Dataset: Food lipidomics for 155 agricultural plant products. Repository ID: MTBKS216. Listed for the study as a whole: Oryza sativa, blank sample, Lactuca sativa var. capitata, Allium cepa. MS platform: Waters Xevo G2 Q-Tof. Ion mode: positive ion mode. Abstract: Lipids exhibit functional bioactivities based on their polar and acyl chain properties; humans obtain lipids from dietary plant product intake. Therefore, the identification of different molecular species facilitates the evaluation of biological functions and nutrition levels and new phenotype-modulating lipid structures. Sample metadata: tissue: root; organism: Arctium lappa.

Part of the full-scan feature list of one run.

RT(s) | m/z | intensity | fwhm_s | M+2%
599 | 130.052 | 2.8e2 | 1 | -
600 | 712.491 | 7.2e2 | 4 | -
600 | 279.163 | 4.8e2 | 2 | -
600 | 450.361 | 3.6e2 | 3 | -
600 | 149.025 | 6.8e2 | 7 | -
600 | 371.091 | 4.6e2 | 2 | -
600 | 697.480 | 3.4e2 | 1 | -
600 | 714.521 | 5.4e2 | 2 | -
600 | 190.961 | 7.0e2 | 2 | -
600 | 688.489 | 5.9e2 | 3 | -
601 | 691.512 | 5.5e2 | 2 | -
601 | 893.529 | 3.2e2 | 3 | -
601 | 129.101 | 8.1e2 | 2 | -
601 | 171.149 | 3.6e2 | 9 | -
601 | 209.081 | 3.1e2 | 2 | -
601 | 147.936 | 5.0e2 | 2 | -
601 | 758.563 | 3.0e2 | 3 | -
602 | 696.470 | 3.1e2 | 1 | -
602 | 716.529 | 3.3e2 | 10 | -
602 | 690.504 | 8.6e2 | 2 | -
602 | 712.512 | 2.8e2 | 3 | -
603 | 910.840 | 8.0e2 | 1 | -
603 | 715.520 | 2.8e2 | 2 | -
603 | 392.284 | 4.3e2 | 3 | -
603 | 951.861 | 3.8e2 | 4 | -
604 | 188.962 | 6.2e2 | 3 | -
604 | 688.483 | 3.3e2 | 4 | -
604 | 1059.019 | 4.1e2 | 2 | -
604 | 710.466 | 3.4e2 | 2 | -
604 | 691.502 | 3.3e2 | 4 | -
604 | 575.507 | 4.5e2 | 3 | -
604 | 125.106 | 3.3e2 | 3 | -
604 | 717.450 | 3.1e2 | 2 | -
604 | 673.494 | 3.1e2 | 3 | -
605 | 279.159 | 3.9e2 | 3 | -
605 | 697.464 | 3.9e2 | 1 | -
605 | 713.499 | 3.3e2 | 3 | -
605 | 716.518 | 2.9e2 | 2 | -
605 | 169.135 | 5.8e2 | 3 | -
605 | 129.102 | 5.7e2 | 1 | -
606 | 128.104 | 6.4e2 | 2 | -
606 | 984.906 | 3.3e2 | 3 | -
606 | 338.340 | 3.1e2 | 2 | -
606 | 712.493 | 7.7e2 | 3 | -
606 | 695.458 | 6.6e2 | 4 | -
606 | 1060.007 | 2.7e2 | 2 | -
606 | 171.155 | 4.3e2 | 2 | -
606 | 717.436 | 3.2e2 | 7 | -
607 | 111.095 | 4.0e2 | 3 | -
607 | 716.483 | 2.7e2 | 3 | -
607 | 714.505 | 9.0e2 | 4 | -
607 | 1059.986 | 7.4e2 | 2 | -
607 | 279.164 | 5.4e2 | 2 | -
607 | 183.152 | 3.5e2 | 6 | -
607 | 710.470 | 6.0e2 | 2 | -
608 | 1091.980 | 2.7e2 | 2 | -
608 | 1060.021 | 3.0e2 | 3 | -
608 | 712.484 | 4.9e2 | 3 | -
608 | 714.529 | 4.5e2 | 2 | -
609 | 713.472 | 5.1e2 | 2 | -
609 | 392.290 | 3.5e2 | 3 | -
609 | 149.024 | 9.1e2 | 4 | -
609 | 241.203 | 6.4e2 | 2 | -
609 | 758.559 | 3.7e2 | 2 | -
609 | 128.108 | 3.7e2 | 2 | -
610 | 690.499 | 8.1e2 | 6 | -
610 | 171.139 | 3.6e2 | 1 | -
610 | 167.035 | 3.5e2 | 3 | -
610 | 139.126 | 3.7e2 | 2 | -
611 | 673.485 | 4.9e2 | 1 | -
611 | 129.099 | 3.4e2 | 2 | -
611 | 713.503 | 3.9e2 | 2 | -
612 | 688.480 | 3.9e2 | 1 | -
612 | 167.038 | 3.7e2 | 2 | -
612 | 716.522 | 3.2e2 | 2 | -
612 | 719.476 | 3.0e2 | 4 | -
612 | 217.106 | 2.9e2 | 1 | -
612 | 169.136 | 6.0e2 | 4 | -
612 | 392.293 | 4.0e2 | 2 | -
612 | 237.114 | 3.6e2 | 2 | -
613 | 871.587 | 3.0e2 | 3 | -
613 | 111.091 | 4.9e2 | 2 | -
613 | 427.381 | 2.7e2 | 2 | -
613 | 691.498 | 4.8e2 | 3 | -
613 | 713.486 | 3.3e2 | 3 | -
613 | 139.122 | 3.1e2 | 3 | -
614 | 169.131 | 5.5e2 | 3 | -
614 | 139.126 | 3.5e2 | 2 | -
614 | 780.554 | 2.7e2 | 2 | -
614 | 241.204 | 4.1e2 | 3 | -
614 | 118.088 | 3.7e2 | 1 | -
615 | 125.107 | 4.2e2 | 2 | -
615 | 697.495 | 3.3e2 | 3 | -
615 | 169.124 | 5.3e2 | 2 | -
615 | 167.033 | 4.4e2 | 4 | -
615 | 409.377 | 3.7e2 | 3 | -
615 | 575.503 | 3.5e2 | 2 | -
615 | 279.162 | 4.1e2 | 3 | -
615 | 871.572 | 4.5e2 | 2 | -
616 | 183.150 | 4.8e2 | 2 | -
616 | 151.122 | 3.0e2 | 2 | -
616 | 170.130 | 8.9e2 | 2 | -
617 | 714.487 | 5.1e2 | 1 | -
617 | 125.109 | 4.3e2 | 2 | -
617 | 673.480 | 3.6e2 | 1 | -
617 | 129.103 | 6.5e2 | 1 | -
617 | 190.959 | 7.9e2 | 5 | -
617 | 199.171 | 4.6e2 | 3 | -
617 | 691.526 | 4.6e2 | 3 | -
617 | 536.420 | 4.4e2 | 1 | -
618 | 170.134 | 5.8e2 | 2 | -
618 | 241.198 | 3.1e2 | 2 | -
618 | 111.094 | 3.1e2 | 2 | -
618 | 690.505 | 8.0e2 | 3 | -
618 | 715.485 | 4.1e2 | 2 | -
618 | 392.293 | 4.0e2 | 2 | -
619 | 1321.227 | 3.5e2 | 2 | -
619 | 713.495 | 5.0e2 | 2 | -
619 | 719.457 | 4.2e2 | 7 | -
619 | 149.932 | 8.4e2 | 5 | -
619 | 167.032 | 6.5e2 | 2 | -
619 | 716.515 | 3.1e2 | 1 | -
619 | 199.166 | 4.0e2 | 2 | -
619 | 719.468 | 2.7e2 | 8 | -
620 | 714.514 | 9.3e2 | 5 | -
620 | 169.132 | 5.6e2 | 6 | -
620 | 695.454 | 2.9e2 | 3 | -
620 | 241.204 | 5.2e2 | 1 | -
620 | 427.372 | 3.5e2 | 4 | -
621 | 690.522 | 7.0e2 | 3 | -
621 | 871.578 | 4.5e2 | 2 | -
621 | 149.024 | 8.2e2 | 11 | -
621 | 1321.214 | 4.5e2 | 2 | -
621 | 450.342 | 4.3e2 | 2 | -
621 | 129.104 | 5.7e2 | 1 | -
621 | 409.385 | 3.8e2 | 3 | -
621 | 139.125 | 2.9e2 | 5 | -
622 | 190.960 | 9.5e2 | 1 | -
622 | 183.150 | 3.1e2 | 5 | -
623 | 128.107 | 4.7e2 | 3 | -
623 | 1322.227 | 3.2e2 | 3 | -
623 | 715.503 | 2.8e2 | 2 | -
623 | 167.035 | 4.1e2 | 4 | -
624 | 887.830 | 3.4e2 | 2 | -
624 | 688.495 | 3.4e2 | 2 | -
624 | 190.956 | 8.2e2 | 3 | -
624 | 188.962 | 6.0e2 | 3 | -
624 | 139.121 | 4.4e2 | 2 | -
624 | 338.346 | 2.7e2 | 3 | -
624 | 125.110 | 5.1e2 | 1 | -
625 | 207.162 | 3.5e2 | 2 | -
625 | 691.510 | 6.0e2 | 6 | -
625 | 690.522 | 9.2e2 | 3 | -
625 | 392.291 | 7.5e2 | 2 | -
625 | 712.492 | 4.6e2 | 2 | -
625 | 183.152 | 2.8e2 | 5 | -
626 | 714.498 | 7.5e2 | 2 | -
626 | 695.483 | 5.1e2 | 2 | -
626 | 1322.245 | 2.7e2 | 3 | -
626 | 714.509 | 8.4e2 | 6 | -
626 | 712.477 | 4.9e2 | 3 | -
627 | 125.106 | 3.1e2 | 3 | -
627 | 118.088 | 3.2e2 | 7 | -
627 | 696.471 | 3.2e2 | 4 | -
628 | 886.845 | 3.4e2 | 2 | -
628 | 190.960 | 8.4e2 | 9 | -
628 | 712.506 | 6.0e2 | 2 | -
628 | 129.101 | 2.9e2 | 3 | -
629 | 712.491 | 7.2e2 | 4 | -
629 | 697.471 | 3.0e2 | 3 | -
629 | 279.161 | 5.5e2 | 2 | -
629 | 241.205 | 2.9e2 | 7 | -
630 | 171.151 | 3.2e2 | 1 | -
630 | 392.291 | 3.8e2 | 5 | -
630 | 1094.986 | 2.8e2 | 1 | -
630 | 690.514 | 7.0e2 | 3 | -
630 | 207.159 | 4.1e2 | 4 | -
631 | 691.501 | 4.2e2 | 2 | -
631 | 129.103 | 4.0e2 | 3 | -
631 | 450.359 | 3.9e2 | 2 | -
631 | 575.511 | 3.2e2 | 3 | -
631 | 715.528 | 3.6e2 | 2 | -
631 | 209.081 | 3.5e2 | 2 | -
632 | 871.576 | 4.5e2 | 3 | -
632 | 409.376 | 3.9e2 | 2 | -
632 | 183.147 | 3.1e2 | 4 | -
633 | 128.111 | 5.5e2 | 2 | -
633 | 715.518 | 4.3e2 | 4 | -
633 | 716.528 | 3.7e2 | 2 | -
633 | 338.347 | 3.5e2 | 2 | -
633 | 118.088 | 2.8e2 | 5 | -
633 | 409.386 | 7.2e2 | 2 | -
633 | 171.154 | 3.1e2 | 4 | -
633 | 338.340 | 5.4e2 | 2 | -
633 | 241.201 | 5.9e2 | 1 | -
633 | 782.566 | 5.4e2 | 1 | -
634 | 712.495 | 5.6e2 | 2 | -
635 | 392.290 | 4.2e2 | 4 | -
635 | 688.507 | 5.0e2 | 2 | -
635 | 409.380 | 3.9e2 | 2 | -
